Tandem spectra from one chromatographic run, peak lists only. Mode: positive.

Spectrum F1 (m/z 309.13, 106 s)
299.897 = 79, 294.779 = 89, 293.239 = 29
291.075 = 100, 286.234 = 21, 280.818 = 85
279.279 = 21, 265.872 = 21, 262.861 = 26
236.230 = 27

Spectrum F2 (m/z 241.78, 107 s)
241.778 = 42, 232.982 = 44, 231.760 = 95
227.902 = 74, 223.997 = 93, 222.905 = 100
209.071 = 44, 195.984 = 80, 128.010 = 36
84.049 = 38

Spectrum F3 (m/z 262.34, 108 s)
253.771 = 22, 253.008 = 15, 245.034 = 29
244.018 = 100, 238.758 = 24, 233.848 = 18
216.129 = 14, 149.053 = 40, 147.980 = 52
147.148 = 14

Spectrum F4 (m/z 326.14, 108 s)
320.317 = 53, 316.778 = 27, 308.272 = 37
303.798 = 32, 302.701 = 100, 298.000 = 25
294.250 = 94, 289.731 = 22, 249.761 = 28
238.821 = 36

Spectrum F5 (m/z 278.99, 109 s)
269.743 = 5, 268.220 = 5, 261.177 = 25
250.947 = 28, 246.959 = 11, 219.073 = 23
215.234 = 38, 180.124 = 8, 165.999 = 100
148.084 = 7

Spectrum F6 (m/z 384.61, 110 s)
376.044 = 16, 375.100 = 11, 372.781 = 11
370.754 = 29, 369.715 = 100, 367.235 = 55
366.317 = 25, 341.181 = 9, 326.353 = 10
325.044 = 11

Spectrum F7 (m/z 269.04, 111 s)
259.780 = 11, 251.015 = 100, 248.828 = 34
237.140 = 27, 232.990 = 9, 223.020 = 12
208.953 = 7, 182.066 = 9, 156.178 = 6
110.050 = 6

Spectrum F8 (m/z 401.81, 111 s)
393.483 = 38, 391.653 = 23, 386.841 = 30
383.197 = 100, 382.268 = 50, 366.288 = 30
358.199 = 25, 334.791 = 32, 304.693 = 35
175.205 = 27

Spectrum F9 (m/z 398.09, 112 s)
389.448 = 57, 388.725 = 73, 383.746 = 36
380.273 = 100, 379.388 = 45, 366.344 = 40
362.105 = 37, 339.694 = 42, 338.128 = 60
316.907 = 64

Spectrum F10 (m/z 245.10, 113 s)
236.260 = 5, 226.964 = 6, 221.754 = 7
216.816 = 100, 212.778 = 13, 185.082 = 3

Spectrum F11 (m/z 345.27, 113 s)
335.877 = 98, 330.355 = 59, 328.367 = 57
327.145 = 63, 312.992 = 51, 286.204 = 49
284.984 = 38, 267.717 = 46, 250.985 = 100
248.809 = 56

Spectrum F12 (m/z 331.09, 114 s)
322.162 = 43, 316.883 = 24, 316.066 = 44
313.179 = 86, 299.167 = 46, 272.259 = 60
241.945 = 40, 200.189 = 39, 147.015 = 46
129.051 = 100

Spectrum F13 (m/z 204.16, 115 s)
199.909 = 15, 198.906 = 59, 198.219 = 24
193.978 = 25, 186.014 = 29, 180.870 = 18
176.068 = 42, 175.219 = 11, 158.094 = 100
129.114 = 13

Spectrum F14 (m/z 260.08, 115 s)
243.105 = 67, 242.140 = 70, 228.086 = 17
213.941 = 12, 171.052 = 22, 147.034 = 49
128.963 = 100, 112.920 = 12, 111.954 = 17
83.970 = 20

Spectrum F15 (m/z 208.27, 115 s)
205.960 = 17, 202.769 = 100, 190.070 = 58
181.179 = 15, 180.112 = 18, 161.960 = 52
148.992 = 43, 130.972 = 89, 103.026 = 16
95.947 = 26

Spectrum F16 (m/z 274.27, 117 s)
265.868 = 26, 264.893 = 30, 259.767 = 15
258.882 = 49, 257.145 = 21, 256.100 = 46
246.084 = 21, 242.141 = 14, 214.099 = 17
184.996 = 100

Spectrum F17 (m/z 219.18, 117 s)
213.806 = 86, 213.113 = 30, 201.032 = 20
195.816 = 40, 191.104 = 18, 176.887 = 12
172.923 = 21, 162.899 = 7, 132.142 = 6
124.903 = 100

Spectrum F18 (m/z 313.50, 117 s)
307.282 = 14, 298.034 = 14, 295.369 = 6
289.726 = 14, 281.023 = 4, 255.189 = 11
254.143 = 100, 242.119 = 13, 225.106 = 6
137.038 = 7

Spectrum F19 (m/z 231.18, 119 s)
212.952 = 42, 202.946 = 46, 198.936 = 32
188.948 = 14, 185.133 = 49, 175.114 = 15
154.978 = 13, 136.915 = 28, 86.026 = 100
71.900 = 39

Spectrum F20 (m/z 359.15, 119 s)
349.876 = 64, 342.285 = 22, 341.119 = 57
269.966 = 100, 246.231 = 25, 226.978 = 61
213.093 = 26, 189.054 = 92, 147.061 = 30
129.061 = 43

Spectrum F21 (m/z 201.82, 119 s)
187.817 = 12, 184.122 = 38, 173.903 = 13
156.107 = 23, 146.070 = 12, 142.981 = 100
142.016 = 34, 140.966 = 39, 96.963 = 20
59.992 = 39

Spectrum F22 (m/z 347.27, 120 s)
332.032 = 13, 317.104 = 23, 314.085 = 24
289.260 = 10, 288.133 = 100, 279.113 = 9
270.133 = 8, 269.155 = 7, 257.126 = 6
244.077 = 16

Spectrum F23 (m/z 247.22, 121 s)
232.855 = 13, 230.075 = 32, 228.991 = 100
219.041 = 15, 210.805 = 16, 203.158 = 33
201.091 = 40, 118.029 = 57, 116.014 = 47
104.007 = 13

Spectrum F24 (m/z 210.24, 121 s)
182.102 = 100, 165.117 = 5, 153.073 = 3
139.121 = 4, 110.950 = 14, 83.968 = 6

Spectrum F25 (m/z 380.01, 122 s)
371.716 = 31, 370.784 = 100, 367.890 = 31
362.272 = 94, 361.382 = 46, 356.870 = 41
348.267 = 75, 347.258 = 38, 298.761 = 43
247.057 = 41

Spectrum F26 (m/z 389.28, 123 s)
380.842 = 6, 379.876 = 10, 371.220 = 31
366.839 = 6, 300.072 = 100, 255.075 = 8
227.085 = 6, 200.986 = 35, 189.064 = 91
173.121 = 12

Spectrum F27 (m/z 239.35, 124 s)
221.101 = 100, 211.152 = 7, 204.187 = 14
179.136 = 6, 161.049 = 5, 134.075 = 9
83.973 = 42

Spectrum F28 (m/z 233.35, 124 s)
217.120 = 4, 215.021 = 100, 187.069 = 71
132.139 = 25, 85.972 = 7, 73.907 = 21

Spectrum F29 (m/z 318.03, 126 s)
311.848 = 33, 310.123 = 37, 308.862 = 100
306.245 = 38, 300.106 = 98, 299.034 = 35
295.019 = 56, 228.975 = 37, 200.994 = 87
187.076 = 40

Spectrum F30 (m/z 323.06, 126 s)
314.106 = 83, 313.256 = 78, 307.817 = 41
306.981 = 100, 305.152 = 53, 301.021 = 40
295.100 = 49, 291.703 = 34, 163.842 = 36
161.132 = 36

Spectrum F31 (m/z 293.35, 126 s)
284.900 = 25, 284.257 = 30, 277.989 = 24
275.181 = 100, 270.951 = 61, 269.861 = 44
266.052 = 15, 257.177 = 14, 239.819 = 13
217.127 = 25

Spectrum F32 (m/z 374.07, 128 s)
371.820 = 12, 371.088 = 10, 365.367 = 10
359.021 = 7, 356.226 = 14, 355.317 = 19
226.953 = 100, 199.044 = 17, 148.108 = 7
147.041 = 6

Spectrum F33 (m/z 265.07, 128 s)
265.070 = 12, 247.068 = 100, 242.731 = 16
235.145 = 10, 233.209 = 15, 218.949 = 35
176.828 = 23, 171.055 = 11, 166.011 = 43
120.087 = 43

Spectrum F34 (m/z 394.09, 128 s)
388.353 = 54, 387.059 = 35, 385.406 = 42
384.434 = 32, 379.470 = 28, 376.094 = 57
375.090 = 23, 371.705 = 20, 365.883 = 32
246.981 = 100

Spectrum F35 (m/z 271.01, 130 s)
262.732 = 34, 262.041 = 100, 256.269 = 61
253.204 = 79, 249.170 = 64, 247.983 = 65
247.025 = 31, 239.261 = 42, 234.968 = 35
177.116 = 50

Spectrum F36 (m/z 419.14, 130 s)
413.156 = 22, 409.924 = 100, 401.847 = 19
401.240 = 62, 397.371 = 19, 396.705 = 28
395.782 = 18, 386.932 = 51, 337.814 = 20
257.209 = 86

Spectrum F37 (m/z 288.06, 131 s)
271.327 = 11, 270.246 = 23, 266.135 = 6
256.024 = 10, 212.996 = 6, 175.056 = 11
174.137 = 6, 171.030 = 100, 143.027 = 14
112.075 = 5

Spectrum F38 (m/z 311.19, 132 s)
302.843 = 66, 301.756 = 67, 295.345 = 45
293.300 = 100, 287.933 = 34, 282.811 = 68
281.822 = 36, 279.026 = 48, 275.205 = 42
266.014 = 41

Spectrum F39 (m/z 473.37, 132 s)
464.416 = 100, 463.545 = 83, 457.954 = 39
456.268 = 23, 455.329 = 42, 449.330 = 29
416.403 = 22, 408.390 = 22, 385.195 = 21
379.305 = 38

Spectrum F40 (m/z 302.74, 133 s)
293.112 = 34, 288.046 = 100, 285.181 = 42
257.175 = 33, 244.202 = 45, 227.061 = 38
213.062 = 51, 148.056 = 70, 129.959 = 60
102.030 = 33

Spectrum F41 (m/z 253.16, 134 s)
243.877 = 11, 235.062 = 84, 229.746 = 5
225.178 = 6, 221.130 = 7, 217.156 = 7
207.047 = 54, 165.977 = 100, 119.927 = 4

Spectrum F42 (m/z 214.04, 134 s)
208.756 = 100, 205.144 = 4, 196.160 = 6
190.923 = 4, 186.136 = 10, 168.119 = 59
157.925 = 22, 142.081 = 19, 141.034 = 47
139.953 = 8

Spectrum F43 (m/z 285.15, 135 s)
276.766 = 8, 276.120 = 18, 274.282 = 7
273.001 = 6, 270.886 = 10, 267.147 = 100
262.880 = 14, 257.025 = 11, 254.799 = 6
253.023 = 7

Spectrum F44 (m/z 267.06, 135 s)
258.901 = 9, 257.827 = 22, 249.153 = 100
243.812 = 30, 235.093 = 70, 221.168 = 25
217.223 = 12, 211.000 = 9, 176.902 = 13
165.995 = 63

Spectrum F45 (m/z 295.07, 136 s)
286.150 = 7, 278.140 = 17, 277.077 = 19
249.108 = 8, 236.160 = 6, 231.132 = 15
182.121 = 9, 165.980 = 100, 136.103 = 19
120.019 = 24

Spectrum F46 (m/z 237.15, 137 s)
231.835 = 4, 222.997 = 8, 219.007 = 18
191.055 = 12, 165.974 = 100, 120.106 = 3

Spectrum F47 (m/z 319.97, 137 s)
311.891 = 69, 311.094 = 78, 310.314 = 100
308.276 = 34, 304.121 = 38, 301.996 = 83
301.080 = 36, 288.315 = 36, 284.307 = 31
255.732 = 23

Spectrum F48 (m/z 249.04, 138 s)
242.829 = 14, 231.068 = 45, 226.991 = 8
221.044 = 7, 218.941 = 13, 213.191 = 10
203.084 = 25, 189.004 = 100, 176.908 = 27
175.058 = 13

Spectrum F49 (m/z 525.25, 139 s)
516.305 = 31, 515.614 = 32, 510.205 = 28
507.198 = 100, 506.126 = 40, 493.382 = 40
480.246 = 29, 466.004 = 75, 444.053 = 30
362.986 = 35

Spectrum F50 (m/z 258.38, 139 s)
248.972 = 45, 246.237 = 20, 244.160 = 21
241.123 = 35, 240.062 = 91, 234.836 = 100
234.161 = 36, 212.929 = 33, 184.845 = 31
105.046 = 21

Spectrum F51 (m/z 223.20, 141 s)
213.887 = 19, 210.169 = 18, 205.140 = 42
194.872 = 14, 192.897 = 15, 179.040 = 23
177.109 = 100, 166.059 = 85, 135.100 = 13
120.032 = 22

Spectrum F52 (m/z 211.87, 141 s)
206.798 = 27, 199.853 = 34, 194.158 = 100
184.229 = 42, 183.148 = 60, 179.964 = 52
154.938 = 77, 152.972 = 28, 140.998 = 41
80.940 = 21

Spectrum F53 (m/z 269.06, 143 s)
260.262 = 100, 256.815 = 12, 251.023 = 69
246.013 = 49, 245.288 = 31, 244.121 = 12
237.077 = 31, 232.899 = 12, 223.089 = 21
177.051 = 15

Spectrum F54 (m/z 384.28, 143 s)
375.865 = 6, 375.038 = 15, 366.113 = 33
361.831 = 5, 352.040 = 11, 347.986 = 8
222.153 = 20, 206.223 = 7, 204.036 = 100
186.140 = 18

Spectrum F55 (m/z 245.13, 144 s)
239.264 = 19, 235.825 = 9, 230.907 = 6
230.146 = 13, 226.920 = 18, 217.017 = 27
213.064 = 6, 199.045 = 16, 132.101 = 8
85.962 = 100

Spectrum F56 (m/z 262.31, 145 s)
253.715 = 18, 245.170 = 58, 243.986 = 100
239.948 = 26, 216.148 = 21, 148.148 = 22
132.986 = 95, 131.974 = 95, 87.076 = 26
86.029 = 44

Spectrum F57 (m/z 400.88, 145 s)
395.109 = 10, 392.268 = 36, 391.285 = 22
390.329 = 10, 381.989 = 13, 377.890 = 100
377.109 = 25, 372.238 = 11, 288.180 = 14
287.221 = 10

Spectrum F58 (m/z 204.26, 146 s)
198.803 = 57, 193.829 = 100, 193.101 = 33
189.143 = 12, 187.109 = 10, 186.025 = 38
180.956 = 13, 175.995 = 67, 158.137 = 31
145.004 = 46

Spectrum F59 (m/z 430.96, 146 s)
413.160 = 100, 412.243 = 87, 408.677 = 72
407.800 = 53, 349.209 = 52, 341.188 = 76
313.246 = 35, 284.158 = 38, 269.124 = 75
261.195 = 67

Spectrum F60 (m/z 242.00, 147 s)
232.894 = 91, 229.159 = 25, 226.856 = 87
224.135 = 76, 219.993 = 44, 219.135 = 100
212.809 = 24, 198.178 = 23, 196.063 = 45
193.164 = 34

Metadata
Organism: Okeania plumata
Acquired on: LTQ Advantage Max spectrometer
Study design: Cyanobacterial samples of Okeania plumata analysed by LC-MS/MS for molecular networking on GNPS. The runs appear to be separate collections or isolates with no designed treatment comparison.
Material: cyanobacteria
Method: LTQ Advantage Max
Dataset: Cyanobacteria, Okeania plumata
Accession: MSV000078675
